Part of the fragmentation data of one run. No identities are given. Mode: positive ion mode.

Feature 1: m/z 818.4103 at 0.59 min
pk 415.2110 999; pk 432.2374 456; pk 387.1791 272; pk 818.4075 258; pk 404.2062 148; pk 119.0851 109; pk 281.1368 52

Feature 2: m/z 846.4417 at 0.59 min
pk 415.2095 999; pk 432.2359 458; pk 846.4381 162; pk 119.0853 133; pk 281.1379 124; pk 135.0803 56; pk 397.2005 41; pk 295.1173 40

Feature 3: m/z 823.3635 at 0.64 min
pk 437.1915 999; pk 823.3737 307; pk 409.1617 181; pk 453.1689 109; pk 409.2495 31

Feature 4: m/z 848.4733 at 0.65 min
pk 416.2141 999; pk 415.2100 690; pk 417.2172 661; pk 433.2407 465; pk 434.2438 333; pk 432.2366 329; pk 119.0853 162; pk 120.0889 70; pk 281.1373 64; pk 282.1406 56; pk 135.0800 48

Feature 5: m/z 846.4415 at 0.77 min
pk 415.2094 999; pk 432.2364 251; pk 281.1381 110; pk 119.0855 109; pk 846.4383 104; pk 135.0806 45; pk 397.2008 34; pk 295.1176 30

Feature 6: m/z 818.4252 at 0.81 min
pk 387.1908 999; pk 415.2097 424; pk 818.4195 313; pk 404.2169 296; pk 432.2372 130; pk 416.2154 114; pk 331.1305 86; pk 417.2152 72; pk 119.0846 56; pk 251.1279 53; pk 252.1297 52; pk 403.2289 38; pk 386.2018 36; pk 385.1977 30

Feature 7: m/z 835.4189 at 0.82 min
pk 421.2169 999; pk 835.4149 486; pk 437.1919 358; pk 420.1853 41

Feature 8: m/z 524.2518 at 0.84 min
pk 451.1646 999; pk 524.2587 208; pk 395.1012 183; pk 331.1310 116; pk 387.1934 92; pk 433.1517 73; pk 507.2290 67; pk 377.0898 62

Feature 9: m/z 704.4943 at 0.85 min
pk 704.4968 999; pk 290.2683 185; pk 695.9874 32; pk 415.2111 20; pk 177.1118 17; pk 159.1371 16; pk 453.1700 15; pk 432.2327 15; pk 454.1732 14; pk 438.2016 14; pk 687.4717 12; pk 133.0840 12; pk 696.4869 10; pk 145.1227 10; pk 669.4449 9; pk 203.1650 9; pk 616.1578 9; pk 189.1448 8

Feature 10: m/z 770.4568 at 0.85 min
pk 770.4600 999; pk 339.2305 778; pk 283.1685 169; pk 415.2063 71

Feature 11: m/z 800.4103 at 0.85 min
pk 415.2129 999; pk 369.1806 390; pk 432.2378 247; pk 386.2096 205; pk 800.4178 184; pk 119.0864 110; pk 313.1197 91; pk 281.1377 55

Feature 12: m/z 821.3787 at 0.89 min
pk 437.1929 999; pk 407.1822 750; pk 821.3830 460; pk 453.1666 206; pk 407.1348 34

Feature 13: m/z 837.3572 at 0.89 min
pk 453.1668 999; pk 423.1562 770; pk 837.3608 291; pk 495.2173 40; pk 437.1878 35; pk 422.2074 32

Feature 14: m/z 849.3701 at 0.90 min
pk 435.1564 999; pk 437.1940 270; pk 849.3707 229; pk 453.1650 145; pk 416.2116 57; pk 417.2172 45; pk 415.2111 44; pk 418.2280 31

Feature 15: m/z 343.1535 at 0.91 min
pk 163.0744 999; pk 105.0341 253; pk 343.1525 107; pk 280.1950 40; pk 287.0651 34; pk 77.0406 31

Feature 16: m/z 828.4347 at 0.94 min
pk 397.2024 999; pk 414.2271 880; pk 415.2093 445; pk 828.4324 349; pk 432.2381 265; pk 263.1250 249; pk 119.0853 164; pk 427.2135 40; pk 135.0797 35; pk 281.1340 34

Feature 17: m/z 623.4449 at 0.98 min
pk 623.4484 999; pk 614.9407 115; pk 159.1352 44; pk 437.1889 43; pk 203.1678 30; pk 437.1705 27; pk 217.1806 24; pk 89.0602 22; pk 133.0897 19; pk 605.3333 18; pk 542.3904 17; pk 147.0993 17; pk 310.2365 16; pk 325.2275 13; pk 311.1048 13; pk 311.2268 13; pk 517.2194 12; pk 117.0872 12

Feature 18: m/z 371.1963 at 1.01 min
pk 371.1968 999; pk 59.0629 897; pk 268.2644 217; pk 185.1309 106; pk 315.1397 69; pk 157.1009 59; pk 354.1838 50; pk 354.2352 41; pk 221.1529 30

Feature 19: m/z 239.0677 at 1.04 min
pk 163.0764 999; pk 197.0933 867; pk 155.0436 779; pk 127.0508 616; pk 197.1308 547; pk 110.0254 518; pk 84.0826 391; pk 170.0864 339; pk 114.0263 198; pk 126.1121 167; pk 105.0365 166; pk 183.1310 151; pk 165.0651 143; pk 155.0964 139; pk 84.0487 136; pk 128.0285 126; pk 222.1449 111; pk 197.1482 104

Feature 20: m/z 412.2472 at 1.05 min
pk 100.1131 999; pk 412.2486 857; pk 83.0871 71; pk 371.1588 70; pk 395.3126 58; pk 377.3044 47; pk 395.2357 44; pk 359.2982 39; pk 245.1150 37; pk 55.0576 34; pk 133.0626 33

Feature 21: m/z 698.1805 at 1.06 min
pk 638.1596 999; pk 698.1786 628; pk 594.1674 196; pk 656.1624 130; pk 521.1406 120; pk 420.1812 52; pk 419.1845 31

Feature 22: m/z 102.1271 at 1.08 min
pk 102.1293 999; pk 60.0479 790; pk 60.0840 172; pk 58.0677 84; pk 74.0983 51

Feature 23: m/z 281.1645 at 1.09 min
pk 151.0277 999; pk 150.0266 746; pk 149.0231 511; pk 281.1647 410; pk 207.0897 162; pk 206.0904 65; pk 121.0276 55; pk 57.0739 50; pk 225.1008 43; pk 58.0770 38; pk 122.0318 37; pk 205.0848 32

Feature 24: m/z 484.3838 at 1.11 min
pk 484.3807 999; pk 467.3632 508; pk 88.1128 293; pk 327.1987 167; pk 397.1977 100; pk 421.3637 80; pk 431.3515 79; pk 449.3647 78; pk 133.0835 57; pk 88.0776 57; pk 475.8553 55; pk 413.3376 52; pk 89.0610 52; pk 403.3521 43; pk 177.1107 42; pk 283.1816 33; pk 263.1232 32; pk 319.2643 26

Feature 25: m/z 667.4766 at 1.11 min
pk 667.4728 999; pk 658.9611 90; pk 650.3277 43; pk 145.1235 27; pk 159.1360 25; pk 249.1676 22; pk 133.0836 20; pk 103.0772 19; pk 389.1692 19; pk 235.1579 19; pk 131.1101 18; pk 59.0522 17; pk 89.0622 17; pk 175.1343 16; pk 602.4157 13; pk 191.1275 13; pk 147.0999 12; pk 177.1172 12

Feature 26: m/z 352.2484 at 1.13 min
pk 74.0986 999; pk 352.2476 565; pk 335.2785 525; pk 195.1189 179; pk 279.0931 83; pk 133.0879 77; pk 89.0613 77

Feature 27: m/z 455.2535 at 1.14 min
pk 455.2537 999; pk 59.0625 526; pk 446.8298 97; pk 119.0846 50; pk 402.3450 47; pk 420.3382 37

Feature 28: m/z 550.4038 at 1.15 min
pk 550.4054 999; pk 533.2551 520; pk 541.8970 181; pk 119.0860 147; pk 399.1825 115; pk 272.2572 65; pk 119.0526 56; pk 59.0509 41; pk 145.1219 39; pk 265.1076 39; pk 88.1152 36; pk 254.2509 35; pk 477.2111 33; pk 159.1366 33; pk 217.1777 30; pk 103.0783 27; pk 117.0930 26; pk 205.1422 26

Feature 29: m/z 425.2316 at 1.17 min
pk 133.0646 999; pk 291.1567 699; pk 425.2346 612; pk 159.1179 403; pk 187.1093 367; pk 408.3383 268; pk 275.1649 244; pk 352.1000 221; pk 326.2921 186; pk 239.1471 179; pk 177.1205 157; pk 141.0934 140; pk 365.1619 113; pk 151.0729 109; pk 233.1106 90; pk 407.3214 89; pk 363.0033 84; pk 203.1009 63

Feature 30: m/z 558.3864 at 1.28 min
pk 558.3839 999; pk 499.2197 841; pk 88.1126 240; pk 523.4285 99; pk 162.9532 74; pk 337.2703 53; pk 104.1092 49; pk 522.4178 43; pk 319.1923 41; pk 556.5336 35; pk 549.9124 30; pk 541.4169 29; pk 487.4128 28; pk 415.1999 26

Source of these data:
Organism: Homo sapiens
Study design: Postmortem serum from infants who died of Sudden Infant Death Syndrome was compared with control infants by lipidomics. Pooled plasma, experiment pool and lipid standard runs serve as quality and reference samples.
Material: postmortem serum
Clinical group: control (non-SIDS death)
Method: positive mode
Dataset: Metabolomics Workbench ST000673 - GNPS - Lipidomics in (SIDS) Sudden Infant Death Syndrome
